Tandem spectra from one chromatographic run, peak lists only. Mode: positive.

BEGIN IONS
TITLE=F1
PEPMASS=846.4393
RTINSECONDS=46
119.086 10
135.080 3
281.138 7
415.210 100
432.237 46
460.268 4
846.439 20
END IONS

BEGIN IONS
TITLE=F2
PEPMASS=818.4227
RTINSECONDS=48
119.085 6
281.138 3
331.129 10
387.192 100
404.219 27
415.210 53
432.237 20
467.181 51
801.397 2
818.421 21
END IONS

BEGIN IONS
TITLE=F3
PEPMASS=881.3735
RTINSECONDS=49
331.130 5
387.191 50
404.218 12
415.211 27
432.237 10
453.166 17
467.182 100
818.421 12
881.385 9
END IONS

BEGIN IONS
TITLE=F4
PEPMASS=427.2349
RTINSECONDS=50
59.063 100
382.326 2
427.234 71
END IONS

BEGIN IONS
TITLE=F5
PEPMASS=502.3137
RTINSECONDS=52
88.113 19
119.086 3
453.167 100
502.315 39
END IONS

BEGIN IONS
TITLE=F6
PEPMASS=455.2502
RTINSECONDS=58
59.063 16
351.093 4
361.178 2
407.137 11
407.183 100
455.251 22
END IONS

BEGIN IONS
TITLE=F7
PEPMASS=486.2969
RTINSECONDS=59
88.113 14
405.367 2
405.884 2
407.132 7
407.182 79
407.269 3
415.358 9
433.366 9
451.373 7
455.169 100
455.254 44
455.306 2
455.328 3
455.375 4
469.242 2
469.386 5
486.296 43
END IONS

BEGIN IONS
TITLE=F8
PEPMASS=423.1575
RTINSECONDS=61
130.052 1
133.064 21
151.074 1
233.122 1
235.134 2
251.128 18
294.035 2
298.984 1
315.012 1
322.264 1
325.212 1
332.267 2
343.214 2
346.019 3
349.094 2
350.099 6
350.301 1
367.194 2
368.283 2
385.204 4
385.228 4
385.301 10
385.338 5
385.367 1
405.169 2
406.163 5
406.178 1
423.157 100
END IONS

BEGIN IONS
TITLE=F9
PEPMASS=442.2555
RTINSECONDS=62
95.050 2
119.085 32
129.054 3
133.065 3
135.082 6
251.126 7
263.127 65
349.096 2
350.099 5
385.204 3
385.298 3
397.202 43
406.162 6
423.156 100
423.217 2
423.328 7
442.258 66
END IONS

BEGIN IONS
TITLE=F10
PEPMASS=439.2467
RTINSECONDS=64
59.066 5
88.111 3
119.084 48
133.064 13
135.082 3
152.063 6
153.069 6
163.076 5
233.035 9
239.146 4
240.152 7
251.048 7
261.117 8
281.194 3
305.177 4
327.076 100
327.174 7
327.193 6
327.243 4
335.069 3
344.115 6
344.217 3
344.234 7
344.277 20
344.315 54
363.107 7
386.306 4
387.132 4
END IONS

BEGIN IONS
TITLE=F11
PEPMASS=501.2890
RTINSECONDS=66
59.063 13
133.088 7
177.107 3
177.121 7
189.123 3
261.258 4
273.248 4
291.238 3
311.199 32
327.201 31
367.185 6
367.230 4
367.260 31
389.336 9
403.355 30
413.340 27
421.338 5
421.368 12
431.349 42
449.359 51
456.286 5
467.318 3
467.369 83
484.111 4
484.307 22
484.383 100
484.734 4
501.283 4
END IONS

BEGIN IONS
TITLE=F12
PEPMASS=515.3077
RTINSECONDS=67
59.063 17
119.027 4
119.084 4
133.063 5
135.084 6
161.132 9
177.119 4
261.117 6
263.126 13
367.263 13
403.351 11
413.340 6
421.362 11
431.351 19
449.348 10
449.368 6
457.238 5
467.359 26
484.109 4
484.305 13
484.386 50
485.374 5
501.259 7
501.371 4
501.434 5
502.312 100
503.937 4
515.307 23
END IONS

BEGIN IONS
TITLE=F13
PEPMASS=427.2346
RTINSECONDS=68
59.063 8
119.085 8
133.066 13
135.080 17
143.083 4
145.099 4
149.022 6
149.095 4
157.100 3
173.094 3
199.112 6
201.125 5
207.099 17
209.079 5
215.143 3
217.121 3
219.137 5
263.128 38
274.272 14
279.163 3
313.117 5
313.130 3
321.241 6
335.126 7
341.089 6
397.199 100
414.235 11
427.236 4
END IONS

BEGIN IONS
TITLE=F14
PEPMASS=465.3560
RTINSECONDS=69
133.065 7
135.084 7
149.022 5
157.099 4
173.093 3
173.134 5
199.110 6
201.126 4
207.101 11
217.119 3
263.127 35
274.272 19
279.158 7
313.118 9
321.240 17
335.131 5
341.097 8
358.200 5
373.165 4
386.207 5
395.924 4
397.198 100
405.170 3
414.239 15
427.142 3
427.236 14
427.259 5
447.337 4
END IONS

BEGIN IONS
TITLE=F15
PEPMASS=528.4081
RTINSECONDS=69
124.998 3
133.085 2
184.072 61
263.128 6
274.271 5
311.258 2
313.116 3
333.255 2
397.199 22
405.160 2
414.238 2
427.230 3
468.308 16
468.394 4
476.314 6
494.323 100
511.387 3
528.407 7
END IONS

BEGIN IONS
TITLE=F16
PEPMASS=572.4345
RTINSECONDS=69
133.087 2
177.111 2
184.072 47
263.128 8
274.270 3
313.117 3
321.245 2
341.098 3
386.206 2
397.198 32
414.237 3
427.234 5
465.225 3
468.310 24
476.323 11
492.762 3
493.387 2
494.321 100
511.383 5
528.404 16
555.403 5
572.438 9
END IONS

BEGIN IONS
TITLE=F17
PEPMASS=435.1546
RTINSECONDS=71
134.067 4
135.081 9
136.083 4
143.009 4
198.993 4
199.073 27
200.123 2
208.103 2
209.103 3
265.131 3
299.161 28
300.191 2
300.994 2
301.139 33
373.014 3
399.209 15
399.248 100
399.324 9
435.154 43
END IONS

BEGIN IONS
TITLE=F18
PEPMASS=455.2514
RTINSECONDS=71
58.903 2
59.063 71
119.085 4
133.064 9
133.099 3
135.081 11
145.103 3
149.098 3
157.099 4
161.097 3
171.115 5
175.111 3
199.070 11
199.114 4
207.100 10
241.035 4
243.101 2
263.126 38
299.161 21
301.139 21
397.200 100
399.208 10
399.249 61
399.325 7
435.156 67
435.188 3
442.259 27
455.253 20
END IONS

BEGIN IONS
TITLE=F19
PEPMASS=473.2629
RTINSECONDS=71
59.063 52
119.087 8
133.063 40
135.080 20
187.110 5
199.073 6
207.101 7
231.101 22
249.114 34
263.125 24
281.137 12
291.159 14
299.159 9
301.138 13
309.169 11
397.199 80
399.208 10
399.251 58
399.331 6
415.211 63
419.183 15
425.240 12
435.151 51
442.255 23
455.255 15
455.317 5
460.270 100
473.261 37
END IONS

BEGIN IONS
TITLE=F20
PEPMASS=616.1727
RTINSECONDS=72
184.072 44
502.324 2
518.326 3
520.337 29
526.322 2
544.337 38
550.322 6
557.159 3
568.336 100
616.174 46
END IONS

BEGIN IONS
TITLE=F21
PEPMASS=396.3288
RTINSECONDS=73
121.025 13
133.072 3
133.083 13
133.100 11
149.022 100
209.075 31
379.296 9
396.327 9
END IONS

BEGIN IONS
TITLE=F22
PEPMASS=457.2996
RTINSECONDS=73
59.062 19
119.086 3
133.063 3
135.080 4
149.022 3
149.096 2
173.096 2
199.114 5
207.100 22
263.126 28
355.213 2
397.199 100
397.332 4
419.181 60
419.310 6
457.305 5
END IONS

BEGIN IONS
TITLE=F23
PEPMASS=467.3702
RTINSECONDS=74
156.139 3
157.139 4
161.133 3
199.111 7
207.100 18
263.126 18
379.302 6
397.201 100
399.255 2
407.166 3
419.180 60
419.268 3
419.322 8
431.347 3
439.357 3
449.337 3
449.363 3
457.260 7
457.276 14
457.296 31
457.348 6
467.376 4
END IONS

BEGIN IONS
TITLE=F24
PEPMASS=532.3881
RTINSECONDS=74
133.085 4
207.102 11
263.126 10
379.302 10
396.322 3
397.200 62
397.231 6
399.249 5
405.374 5
413.341 4
415.351 13
419.184 46
433.364 6
437.189 3
449.377 4
451.373 5
457.277 8
457.299 9
457.324 5
467.228 5
467.311 8
467.389 5
469.375 10
473.204 5
486.354 25
486.398 5
515.356 5
532.394 100
END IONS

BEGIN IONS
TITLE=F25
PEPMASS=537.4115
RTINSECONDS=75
207.102 4
244.168 2
262.177 3
263.126 4
277.212 3
347.292 2
397.199 27
403.227 2
415.353 4
419.180 23
419.269 4
419.316 4
433.365 4
449.367 2
451.379 7
457.305 8
467.227 6
467.259 3
467.315 3
467.366 6
473.206 6
486.347 13
486.408 4
502.394 5
515.355 8
532.279 29
532.398 100
537.410 9
END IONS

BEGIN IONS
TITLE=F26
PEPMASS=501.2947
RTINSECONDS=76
59.063 100
120.089 2
133.065 5
135.077 3
141.090 2
144.095 3
146.108 4
149.024 4
171.123 4
200.118 2
207.101 7
208.099 3
209.082 4
254.219 3
263.128 3
264.128 9
291.151 6
292.249 2
309.198 3
391.161 3
398.197 40
398.321 27
425.188 3
425.347 13
425.367 4
481.192 52
481.221 4
501.289 21
END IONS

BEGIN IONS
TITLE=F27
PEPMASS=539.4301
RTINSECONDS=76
145.107 3
175.144 4
179.025 5
207.111 5
264.136 5
291.156 11
337.286 10
354.271 5
385.273 46
398.205 35
398.322 38
415.210 6
425.344 14
425.367 6
457.228 13
457.276 4
471.275 5
481.193 42
483.398 4
501.266 10
501.295 31
508.278 22
516.299 40
516.333 20
516.378 11
516.413 5
526.289 100
526.348 19
END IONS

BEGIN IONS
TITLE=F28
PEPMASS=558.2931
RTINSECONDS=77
146.980 4
337.273 5
483.245 41
499.219 7
501.291 2
516.310 3
526.287 5
542.319 100
542.424 3
558.292 38
END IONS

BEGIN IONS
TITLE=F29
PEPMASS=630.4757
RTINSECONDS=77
133.085 2
415.247 5
459.277 4
483.246 21
499.224 5
507.246 45
531.246 28
542.319 44
558.292 31
566.317 100
586.448 13
586.471 5
590.317 57
590.419 6
590.475 2
630.470 21
END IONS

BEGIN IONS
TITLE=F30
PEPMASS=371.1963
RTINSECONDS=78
57.072 14
57.079 8
101.060 2
147.031 8
147.119 5
159.021 51
307.262 8
371.197 100
END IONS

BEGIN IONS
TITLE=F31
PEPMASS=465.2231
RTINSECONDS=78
133.062 16
147.116 10
159.019 50
215.080 8
233.092 4
371.196 100
405.167 13
465.223 67
END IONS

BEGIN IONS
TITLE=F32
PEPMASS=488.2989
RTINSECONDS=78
119.083 8
133.063 47
135.079 10
141.089 3
151.073 4
177.126 5
184.071 33
215.083 5
231.100 7
233.117 6
249.109 34
309.167 11
337.272 40
371.196 29
405.164 19
415.208 6
429.339 6
434.249 4
447.341 5
460.288 4
464.314 8
465.219 28
465.356 7
471.280 7
478.314 100
482.195 5
482.319 79
488.297 26
END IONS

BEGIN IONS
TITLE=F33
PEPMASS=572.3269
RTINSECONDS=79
133.062 2
184.071 57
231.098 3
233.114 2
239.158 2
249.110 13
291.157 2
309.170 2
311.255 2
337.273 14
371.194 9
405.162 3
411.330 2
415.209 3
434.257 2
460.281 4
464.303 2
465.220 8
465.249 2
471.274 3
476.311 9
478.290 12
478.320 22
482.320 20
488.297 10
488.347 3
494.319 100
572.330 11
END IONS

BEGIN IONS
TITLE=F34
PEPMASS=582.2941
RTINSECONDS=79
104.106 3
133.060 2
184.072 40
231.103 4
249.110 9
309.165 2
337.271 9
371.198 10
415.210 4
465.220 10
471.278 3
476.312 11
478.286 6
478.316 23
482.319 24
488.296 8
488.325 3
494.321 100
523.218 13
572.329 22
582.291 61
END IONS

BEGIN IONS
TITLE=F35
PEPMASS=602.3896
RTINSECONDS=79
104.109 2
184.071 29
249.111 4
337.271 3
371.197 3
465.220 5
476.310 4
478.314 16
482.196 2
482.323 10
488.291 5
494.321 50
523.218 11
526.320 5
544.336 100
572.329 11
582.291 49
602.390 9
END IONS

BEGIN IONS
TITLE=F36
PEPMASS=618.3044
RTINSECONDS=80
104.107 2
184.072 5
319.195 1
337.204 5
439.191 2
443.182 2
451.163 1
473.195 4
478.313 5
482.321 3
494.320 13
499.212 3
502.258 5
515.243 1
523.213 2
526.327 3
542.608 1
544.334 59
547.219 3
558.281 16
572.330 3
582.293 16
589.439 1
602.325 10
602.384 6
606.292 16
616.323 2
618.303 100
END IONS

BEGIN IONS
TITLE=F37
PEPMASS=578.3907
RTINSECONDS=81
184.072 25
502.326 5
520.337 100
526.326 5
544.337 44
578.388 9
END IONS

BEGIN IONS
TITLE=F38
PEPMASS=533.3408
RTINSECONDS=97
124.999 8
184.072 100
258.109 2
313.273 7
419.254 3
478.326 19
496.337 77
533.343 15
END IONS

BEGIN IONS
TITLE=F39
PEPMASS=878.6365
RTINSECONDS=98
133.085 4
177.112 3
184.072 2
221.136 1
313.271 2
478.327 6
496.337 26
533.342 18
533.388 1
577.367 54
621.396 58
635.393 1
679.408 9
861.602 1
878.638 100
END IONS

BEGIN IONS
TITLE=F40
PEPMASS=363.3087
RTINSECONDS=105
59.060 4
59.064 11
89.058 9
133.089 40
135.114 3
151.094 11
177.114 12
195.123 100
279.012 23
363.305 97
END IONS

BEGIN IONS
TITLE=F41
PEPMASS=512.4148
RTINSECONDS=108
125.000 4
133.086 4
184.073 63
313.274 4
327.199 9
478.328 15
495.392 4
496.338 100
512.412 22
END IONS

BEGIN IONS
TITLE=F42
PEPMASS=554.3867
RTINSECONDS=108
146.981 2
184.071 3
339.288 6
485.262 62
496.336 20
522.353 5
544.336 100
554.387 2
END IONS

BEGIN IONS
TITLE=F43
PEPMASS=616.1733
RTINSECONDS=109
133.085 2
184.073 4
339.286 3
371.225 10
478.325 3
485.262 59
496.335 38
498.344 3
503.418 2
522.353 7
534.291 2
539.409 3
544.335 100
554.399 4
556.372 3
556.441 21
557.154 3
616.175 40
END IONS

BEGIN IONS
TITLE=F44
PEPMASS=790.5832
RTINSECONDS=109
133.085 5
177.111 4
503.305 7
544.335 5
547.331 15
591.356 6
616.172 4
702.532 50
746.559 100
790.585 69
END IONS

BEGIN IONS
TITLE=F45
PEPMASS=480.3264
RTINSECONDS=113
265.251 2
308.293 5
339.288 67
367.283 2
409.331 4
419.253 4
426.356 100
462.295 19
END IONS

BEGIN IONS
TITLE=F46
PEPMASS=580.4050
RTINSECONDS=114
184.072 45
235.146 2
331.146 2
492.342 4
504.342 5
510.352 76
522.353 100
580.405 12
END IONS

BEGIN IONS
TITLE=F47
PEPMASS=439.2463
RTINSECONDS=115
119.083 2
133.065 5
135.080 9
159.115 4
161.133 3
199.110 2
207.099 7
239.148 2
240.153 2
263.124 5
305.175 2
319.192 25
337.204 100
355.216 6
360.221 3
377.243 2
379.216 18
379.250 39
422.353 2
439.246 36
END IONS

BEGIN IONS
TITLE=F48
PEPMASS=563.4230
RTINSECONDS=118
119.085 2
163.076 2
177.091 2
205.125 2
275.203 2
283.189 5
301.285 3
319.285 16
319.306 4
336.324 13
339.247 9
339.269 3
339.291 4
373.299 4
409.331 26
409.369 2
443.251 42
459.244 15
459.269 4
502.287 16
502.324 100
502.398 3
518.257 3
563.425 70
END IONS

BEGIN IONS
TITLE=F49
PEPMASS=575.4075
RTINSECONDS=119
177.092 1
283.186 2
319.289 3
336.326 3
339.249 8
391.315 1
409.329 4
409.360 1
441.221 1
443.250 9
459.243 3
485.280 1
502.285 4
502.326 23
502.382 1
504.268 1
515.353 1
518.252 1
563.309 3
563.346 1
563.426 29
575.411 100
END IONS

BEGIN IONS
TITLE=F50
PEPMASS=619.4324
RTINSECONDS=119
339.250 2
409.328 2
443.253 5
502.323 14
563.427 16
575.409 100
619.436 40
END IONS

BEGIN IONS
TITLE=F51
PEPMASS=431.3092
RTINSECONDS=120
119.088 4
131.091 2
169.089 5
189.145 1
377.334 2
412.256 6
412.319 11
412.389 43
412.412 13
431.311 100
END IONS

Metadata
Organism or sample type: Homo sapiens
Sample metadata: material: plasma
Dataset: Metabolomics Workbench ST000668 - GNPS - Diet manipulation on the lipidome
